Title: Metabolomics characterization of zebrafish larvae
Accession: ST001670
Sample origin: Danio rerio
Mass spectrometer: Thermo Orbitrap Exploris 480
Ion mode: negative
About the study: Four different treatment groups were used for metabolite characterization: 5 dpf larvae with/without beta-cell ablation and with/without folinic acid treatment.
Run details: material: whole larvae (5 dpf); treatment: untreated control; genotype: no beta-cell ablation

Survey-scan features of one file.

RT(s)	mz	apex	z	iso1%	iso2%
653	85.004	6.7e5	-	-	-
660	119.035	7.0e5	1	6	-
662	96.970	6.6e5	-	-	-
671	116.929	7.5e5	-	-	-
673	116.929	8.0e5	-	-	-
687	116.929	9.1e5	-	-	-
687	119.035	7.1e5	-	-	-
699	116.929	9.0e5	-	-	-
701	141.017	1.7e6	-	-	-
701	119.035	7.1e5	-	-	-
705	145.963	2.4e6	-	-	-
705	119.035	6.8e5	-	-	-
711	116.929	9.9e5	-	-	-
719	194.906	2.5e6	-	-	-
722	141.017	1.6e6	-	-	-
725	85.004	7.9e5	-	-	-
730	103.040	5.0e6	1	5	-
731	119.035	7.2e5	-	-	-
734	141.017	1.7e6	-	-	-
741	119.035	6.5e5	-	-	-
751	240.871	1.1e6	-	-	-
751	234.872	6.6e5	-	-	-
763	217.003	1.2e6	1	8	-
768	184.010	8.2e5	-	-	-
768	238.870	8.2e5	-	-	-
773	237.871	7.2e5	-	-	-
774	187.010	6.5e5	-	-	-
774	201.026	2.3e6	-	-	-
776	119.035	7.6e5	-	-	-
778	116.929	9.0e5	-	-	-
779	103.040	4.2e6	-	-	-
